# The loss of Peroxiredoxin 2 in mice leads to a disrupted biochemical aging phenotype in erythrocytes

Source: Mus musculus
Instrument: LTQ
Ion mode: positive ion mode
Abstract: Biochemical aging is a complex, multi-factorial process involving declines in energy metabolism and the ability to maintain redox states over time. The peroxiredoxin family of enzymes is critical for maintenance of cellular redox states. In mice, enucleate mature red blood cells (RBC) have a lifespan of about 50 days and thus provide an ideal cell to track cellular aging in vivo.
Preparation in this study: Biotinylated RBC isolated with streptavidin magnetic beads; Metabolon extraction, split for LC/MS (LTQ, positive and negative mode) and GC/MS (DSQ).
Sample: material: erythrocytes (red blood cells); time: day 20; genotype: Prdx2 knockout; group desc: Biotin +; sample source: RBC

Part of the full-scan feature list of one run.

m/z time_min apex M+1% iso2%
425.2 5.69 2.3e4 - -
406.3 5.69 2.2e4 - -
775.7 5.69 2.0e4 - -
821.8 5.69 2.0e4 - -
434.5 5.69 2.0e4 - -
369.4 5.69 1.8e4 - -
405.3 5.69 1.4e4 - -
847.7 5.69 1.3e4 - -
465.3 5.69 1.3e4 - -
880.6 5.69 1.2e4 - -
340.4 5.69 1.1e4 - -
701.7 5.69 1.0e4 - -
882.0 5.69 9.6e3 - -
558.2 5.69 9.6e3 - -
766.3 5.70 2.8e4 - -
503.3 5.70 1.2e4 - -
492.2 5.70 1.2e4 - -
635.5 5.70 1.1e4 - -
727.5 5.70 9.5e3 - -
860.4 5.70 8.9e3 - -
346.1 5.71 4.2e4 - -
475.4 5.71 2.9e4 43 -
489.4 5.71 2.7e4 - -
802.9 5.71 2.2e4 - -
811.6 5.71 2.2e4 - -
452.9 5.71 1.9e4 - -
844.7 5.71 1.7e4 - -
913.6 5.71 1.1e4 - -
384.3 5.71 3.7e4 - -
812.8 5.71 3.0e4 - -
728.8 5.71 2.5e4 - -
445.4 5.71 2.0e4 - -
770.5 5.71 1.8e4 - -
650.5 5.71 1.4e4 - -
878.3 5.71 1.3e4 - -
339.2 5.71 1.1e4 - -
681.7 5.71 9.5e3 - -
793.7 5.72 6.0e4 - -
817.5 5.72 2.8e4 - -
481.3 5.72 1.6e4 - -
815.7 5.72 1.3e4 - -
227.2 5.72 1.3e4 - -
310.2 5.72 9.3e3 - -
628.5 5.73 1.6e4 - -
633.5 5.73 1.5e4 35 -
838.6 5.73 1.4e4 - -
450.3 5.73 1.0e4 - -
328.4 5.73 9.7e3 - -
399.1 5.73 3.3e4 - -
336.7 5.73 2.7e4 - -
816.0 5.73 1.6e4 - -
478.2 5.73 1.6e4 - -
416.1 5.73 1.5e4 - -
244.1 5.73 1.1e4 - -
293.2 5.73 1.0e4 - -
719.3 5.74 4.6e4 - -
400.2 5.74 1.6e4 - -
540.4 5.74 1.6e4 - -
143.1 5.74 1.1e4 - -
265.2 5.74 9.1e3 - -
361.3 5.75 1.7e4 - -
496.4 5.75 1.5e4 - -
501.5 5.75 1.3e4 - -
453.4 5.75 1.2e4 - -
844.3 5.75 1.1e4 - -
843.3 5.75 9.0e3 - -
463.8 5.75 8.9e3 - -
452.2 5.75 2.1e4 - -
137.2 5.75 9.2e3 - -
160.3 5.76 3.1e4 - -
241.2 5.76 1.2e4 - -
291.1 5.77 8.8e3 - -
841.8 5.78 4.8e4 40 -
343.5 5.78 2.6e4 - -
872.3 5.78 1.6e4 - -
802.3 5.78 1.5e4 - -
364.2 5.78 1.4e4 - -
256.1 5.78 1.4e4 - -
845.5 5.78 1.3e4 59 -
344.1 5.78 3.4e4 - -
754.3 5.78 2.3e4 - -
850.4 5.78 1.4e4 - -
228.3 5.78 1.3e4 - -
678.5 5.78 1.1e4 69 -
338.2 5.79 2.0e4 - -
345.1 5.79 1.8e4 - -
274.2 5.79 1.4e4 - -
131.2 5.79 1.4e4 - -
528.3 5.79 1.2e4 - -
253.1 5.79 1.2e4 - -
389.3 5.79 1.0e4 - -
467.5 5.79 8.9e3 - -
740.3 5.80 3.7e4 62 13
827.4 5.80 2.8e4 - -
822.5 5.80 2.0e4 - -
370.2 5.80 1.8e4 - -
720.4 5.80 1.7e4 - -
386.2 5.80 1.5e4 - -
851.4 5.80 1.3e4 80 -
421.3 5.80 1.3e4 - -
226.2 5.80 1.2e4 - -
836.6 5.80 1.2e4 - -
423.3 5.80 1.1e4 - -
828.7 5.80 1.1e4 - -
914.5 5.80 1.0e4 - -
119.1 5.80 9.9e3 - -
390.5 5.80 3.1e4 - -
820.6 5.80 2.3e4 - -
433.2 5.80 2.1e4 - -
308.1 5.80 1.3e4 - -
874.0 5.80 1.3e4 - -
542.5 5.80 1.3e4 - -
301.2 5.80 1.2e4 - -
447.4 5.80 1.1e4 - -
477.4 5.80 1.0e4 - -
481.4 5.80 9.9e3 - -
132.4 5.80 9.5e3 - -
605.6 5.80 9.1e3 - -
489.4 5.81 3.1e4 28 -
300.2 5.81 2.0e4 - -
362.2 5.81 1.9e4 - -
377.4 5.81 1.5e4 - -
264.1 5.81 1.1e4 - -
912.6 5.81 1.1e4 - -
538.3 5.81 1.0e4 - -
262.1 5.81 9.8e3 - -
303.1 5.81 9.1e3 - -
853.7 5.82 4.0e4 - -
245.1 5.82 2.0e4 - -
856.1 5.82 1.4e4 - -
321.3 5.82 1.1e4 - -
585.9 5.82 1.1e4 - -
222.3 5.82 1.1e4 - -
411.1 5.82 4.4e4 - -
867.6 5.82 4.2e4 - -
838.6 5.82 2.5e4 - -
280.1 5.82 2.2e4 - -
755.4 5.82 1.7e4 48 -
158.2 5.82 1.6e4 - -
294.2 5.82 1.6e4 - -
756.7 5.82 1.5e4 - -
240.2 5.82 1.3e4 - -
285.2 5.82 1.2e4 - -
289.2 5.82 1.0e4 - -
320.5 5.82 9.5e3 - -
455.2 5.82 8.8e3 - -
194.9 5.83 5.1e4 - -
871.1 5.83 2.8e4 - -
873.6 5.83 1.9e4 - -
190.2 5.83 1.8e4 - -
216.1 5.83 1.6e4 - -
323.3 5.83 1.4e4 - -
547.4 5.83 1.3e4 - -
434.9 5.83 1.2e4 - -
920.4 5.83 1.0e4 - -
248.2 5.83 9.8e3 - -
234.1 5.84 3.4e4 - -
191.2 5.84 2.1e4 - -
179.1 5.84 1.9e4 - -
605.1 5.84 1.7e4 - -
370.2 5.84 1.6e4 - -
268.2 5.84 1.4e4 - -
477.8 5.84 1.4e4 - -
220.1 5.84 1.4e4 - -
406.5 5.84 1.3e4 - -
746.4 5.84 1.3e4 - -
290.0 5.84 1.2e4 - -
225.2 5.84 1.2e4 - -
193.1 5.84 1.2e4 - -
322.4 5.84 1.1e4 - -
642.5 5.84 1.0e4 - -
690.2 5.84 9.5e3 - -
342.6 5.84 9.4e3 - -
400.3 5.84 8.9e3 - -
821.5 5.84 2.3e4 - -
212.2 5.84 2.1e4 - -
844.6 5.84 1.8e4 - -
254.2 5.84 1.7e4 - -
382.3 5.84 1.7e4 - -
616.3 5.84 1.5e4 - -
888.8 5.84 1.4e4 - -
242.1 5.84 1.3e4 - -
606.7 5.84 1.3e4 - -
432.4 5.84 1.1e4 - -
309.1 5.84 1.1e4 - -
258.2 5.84 1.1e4 - -
587.4 5.84 1.0e4 - -
237.1 5.84 9.6e3 - -
471.2 5.84 9.1e3 - -
250.1 5.84 8.8e3 - -
767.7 5.85 3.4e4 - -
155.1 5.85 1.6e4 - -
425.6 5.85 1.4e4 - -
598.4 5.85 1.3e4 - -
823.0 5.85 1.3e4 76 -
664.3 5.85 1.3e4 - -
554.4 5.85 1.2e4 - -
482.2 5.85 1.2e4 - -
288.0 5.85 1.2e4 - -
894.5 5.85 1.1e4 - -
